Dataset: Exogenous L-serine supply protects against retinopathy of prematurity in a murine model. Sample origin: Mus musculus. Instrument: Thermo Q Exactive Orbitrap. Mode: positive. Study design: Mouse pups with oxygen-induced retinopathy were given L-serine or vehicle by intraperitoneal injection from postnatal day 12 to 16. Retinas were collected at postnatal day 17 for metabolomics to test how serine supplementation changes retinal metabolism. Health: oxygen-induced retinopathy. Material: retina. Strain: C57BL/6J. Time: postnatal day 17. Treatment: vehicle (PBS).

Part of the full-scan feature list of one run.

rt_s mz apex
474 308.040 3.2e4
476 148.060 1.0e5
476 201.086 5.6e4
476 192.050 3.7e4
476 206.102 3.7e4
476 144.950 3.6e4
477 132.074 1.1e5
477 86.082 5.9e4
477 139.089 2.9e4
478 132.129 1.5e5
478 86.111 7.8e4
478 146.027 2.8e4
478 205.081 2.8e4
480 91.107 7.3e4
480 313.051 3.6e4
480 292.066 3.0e4
480 192.887 2.8e4
480 427.077 2.5e4
481 72.081 8.3e4
481 210.078 3.4e4
482 159.027 1.2e5
482 106.050 6.1e4
484 138.115 2.0e5
484 194.047 9.9e4
484 153.040 6.9e4
484 230.138 6.2e4
484 133.099 6.1e4
484 274.164 5.7e4
484 176.065 4.5e4
484 175.022 2.8e4
484 87.094 2.5e4
486 137.074 1.3e5
486 132.073 1.2e5
486 137.015 1.2e5
486 86.082 6.6e4
486 129.066 6.4e4
487 172.060 1.8e5
487 211.068 1.5e5
487 103.955 1.2e5
487 227.042 3.7e4
489 217.067 1.1e5
489 269.123 7.1e4
489 138.054 6.9e4
489 70.066 5.2e4
489 145.014 3.9e4
489 147.076 3.3e4
490 137.017 8.0e4
490 227.063 2.9e4
491 115.087 1.4e5
491 120.048 2.7e4
491 159.064 2.5e4
493 229.049 1.1e5
493 218.080 8.9e4
493 239.000 5.3e4
493 263.037 3.6e4
493 148.096 3.5e4
494 113.000 1.8e5
494 187.036 6.8e4
494 130.966 6.0e4
494 144.102 5.0e4
494 281.047 4.9e4
494 219.135 3.6e4
494 209.018 3.3e4
494 190.050 3.2e4
494 145.979 2.5e4
494 126.022 2.5e4
496 85.029 2.4e5
496 124.087 2.1e5
496 103.955 1.4e5
496 88.076 8.7e4
496 318.190 5.4e4
496 139.017 4.8e4
496 786.162 4.4e4
496 137.015 4.0e4
496 349.073 3.2e4
497 123.964 4.6e4
497 117.057 3.4e4
498 295.128 7.2e4
498 114.055 6.5e4
498 132.965 2.9e4
500 198.087 2.1e5
500 162.113 2.0e5
500 225.097 4.1e4
501 144.065 1.4e5
501 200.031 2.5e4
502 162.039 2.6e5
502 473.177 1.5e5
502 188.117 1.3e5
502 188.024 1.2e5
502 205.044 7.0e4
502 139.123 6.2e4
502 188.127 5.2e4
502 160.075 4.9e4
502 116.048 2.8e4
504 170.059 2.3e5
504 409.186 1.0e5
504 130.065 9.9e4
504 249.060 9.6e4
504 117.057 9.4e4
504 142.065 8.2e4
504 430.156 7.6e4
504 189.123 7.5e4
504 130.023 7.3e4
504 206.094 5.3e4
504 366.968 4.8e4
504 240.052 4.5e4
504 144.950 3.9e4
504 231.169 3.9e4
504 283.073 3.6e4
504 265.034 3.0e4
504 126.077 2.7e4
504 157.076 2.6e4
505 261.143 1.1e5
505 143.073 1.1e5
505 91.055 9.7e4
505 206.039 6.7e4
505 115.054 6.2e4
505 79.042 5.8e4
505 189.067 5.1e4
505 169.072 3.8e4
505 245.149 3.6e4
507 184.057 2.5e5
507 99.044 9.4e4
507 213.113 8.5e4
507 205.149 7.2e4
507 97.992 7.0e4
507 95.013 4.9e4
507 89.055 3.3e4
507 201.086 3.2e4
507 159.076 3.1e4
507 84.740 2.8e4
508 135.030 2.0e5
508 168.089 1.8e5
508 163.073 1.1e5
508 80.050 7.3e4
508 105.954 6.7e4
508 98.060 3.7e4
508 218.113 3.7e4
508 78.365 3.3e4
508 166.047 2.8e4
509 442.118 7.9e4
509 267.058 7.8e4
509 130.022 5.4e4
509 246.133 5.1e4
509 69.900 2.8e4
509 131.047 2.5e4
509 115.549 2.4e4
510 276.179 2.4e5
510 313.124 1.4e5
510 100.656 2.7e4
512 152.023 1.5e5
512 395.104 1.4e5
512 69.070 1.0e5
512 91.107 8.7e4
512 184.063 6.3e4
512 145.014 4.1e4
512 133.099 3.1e4
512 84.740 2.8e4
512 225.126 2.4e4
513 152.091 2.2e5
513 138.115 1.3e5
513 341.061 7.5e4
513 283.150 7.1e4
513 196.020 6.1e4
513 290.167 4.6e4
513 417.086 3.7e4
513 136.033 2.5e4
515 110.035 2.6e5
515 175.071 1.7e5
515 158.044 1.1e5
515 74.087 7.5e4
515 155.010 5.2e4
515 175.035 5.0e4
515 255.004 4.8e4
515 197.114 4.5e4
515 88.040 2.8e4
515 197.052 2.8e4
515 138.122 2.4e4
516 111.092 2.2e5
516 303.105 1.7e5
516 132.129 9.2e4
516 139.148 5.9e4
516 92.126 5.0e4
516 89.108 2.9e4
516 210.042 2.6e4
517 153.040 2.5e5
517 139.089 4.1e4
517 175.053 4.1e4
517 128.045 3.4e4
517 109.051 3.3e4
517 191.009 3.2e4
517 84.739 2.8e4
517 273.130 2.8e4
517 326.084 2.7e4
517 299.035 2.5e4
519 301.107 8.5e4
519 133.059 6.2e4
519 156.106 5.6e4
519 134.031 4.9e4
519 253.006 4.5e4
